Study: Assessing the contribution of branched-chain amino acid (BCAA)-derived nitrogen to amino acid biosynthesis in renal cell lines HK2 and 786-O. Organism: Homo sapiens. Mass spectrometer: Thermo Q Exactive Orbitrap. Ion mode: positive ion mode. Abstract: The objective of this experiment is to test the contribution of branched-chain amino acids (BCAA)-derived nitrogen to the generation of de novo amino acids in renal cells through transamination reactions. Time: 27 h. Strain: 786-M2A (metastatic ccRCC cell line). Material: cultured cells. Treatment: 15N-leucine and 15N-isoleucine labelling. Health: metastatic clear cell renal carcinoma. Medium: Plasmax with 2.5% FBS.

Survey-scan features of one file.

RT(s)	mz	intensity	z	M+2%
833	716.470	4.9e5	-	-
833	661.050	3.9e5	-	-
833	712.717	3.7e5	-	-
833	89.071	2.1e5	-	-
833	133.076	2.0e5	-	-
833	158.096	1.8e5	-	-
833	715.058	1.8e5	-	-
834	137.051	9.7e5	1	-
834	621.567	6.5e5	-	-
834	714.640	4.9e5	-	-
834	332.004	4.2e5	-	-
834	88.112	3.7e5	-	-
834	714.469	2.4e5	3	-
834	388.226	1.7e5	-	-
834	86.096	1.0e5	-	-
834	119.060	9.3e4	-	-
834	350.325	8.5e4	-	-
835	137.082	9.5e5	-	-
835	110.060	3.1e5	-	-
835	706.793	2.6e5	-	-
835	173.080	1.7e5	-	-
837	137.059	8.5e5	-	-
837	298.186	6.6e5	-	-
837	106.028	2.4e5	-	-
837	191.127	1.9e5	-	-
838	137.027	1.1e6	-	-
838	502.001	6.5e5	-	-
838	179.128	4.6e5	-	-
838	78.033	1.3e5	-	-
838	122.047	8.8e4	-	-
839	716.220	7.5e5	-	-
839	357.248	6.4e5	1	-
839	716.386	4.8e5	-	-
839	715.637	4.5e5	-	-
839	714.556	3.7e5	3	-
839	506.957	9.1e4	-	-
840	98.984	8.4e5	-	-
840	712.078	2.8e5	-	-
840	603.021	1.5e5	-	-
842	137.114	7.4e5	-	-
842	714.640	3.5e5	-	-
842	661.126	3.0e5	-	-
842	714.724	2.3e5	-	-
842	422.034	2.1e5	-	-
842	502.999	2.0e5	-	-
842	92.048	1.4e5	-	-
842	444.030	1.1e5	-	-
842	712.790	1.1e5	-	-
842	110.071	1.1e5	-	-
842	160.096	1.0e5	-	-
843	716.135	7.6e5	-	-
843	598.066	5.6e5	1	-
843	137.028	3.4e5	-	-
843	707.218	3.0e5	-	-
843	405.008	2.1e5	-	-
843	155.046	2.0e5	-	-
843	158.173	1.7e5	-	-
843	315.157	1.2e5	-	-
843	164.128	1.2e5	-	-
843	350.325	1.1e5	-	-
843	706.365	1.1e5	-	-
844	711.216	5.5e5	-	-
844	661.281	2.5e5	-	-
844	660.897	2.4e5	-	-
844	618.445	2.3e5	-	-
844	236.072	2.3e5	-	-
844	158.165	2.0e5	-	-
844	399.143	1.9e5	-	-
844	277.094	1.7e5	-	-
844	81.044	1.4e5	-	-
844	220.169	1.2e5	-	-
846	621.442	4.2e5	-	-
846	212.084	1.7e5	-	-
846	711.789	1.4e5	-	-
846	392.286	1.3e5	-	-
846	319.897	1.1e5	-	-
846	148.096	1.1e5	-	-
847	189.123	9.5e4	-	-
847	157.097	9.2e4	-	-
848	222.169	2.9e5	-	-
848	714.472	2.2e5	-	-
848	262.143	1.4e5	-	-
848	193.094	1.2e5	-	-
848	134.117	9.6e4	-	-
848	452.393	9.5e4	-	-
849	711.932	1.3e5	-	-
849	341.879	1.1e5	-	-
849	717.717	9.6e4	-	-
849	143.081	8.5e4	-	-
851	712.930	1.3e5	-	-
851	235.153	1.1e5	-	-
851	706.650	1.0e5	-	-
851	88.050	9.2e4	-	-
851	186.112	8.3e4	-	-
852	705.936	1.2e5	-	-
852	354.284	9.5e4	-	-
853	715.636	2.4e5	-	-
853	243.157	2.2e5	-	-
853	176.961	8.5e4	-	-
855	116.107	1.3e5	-	-
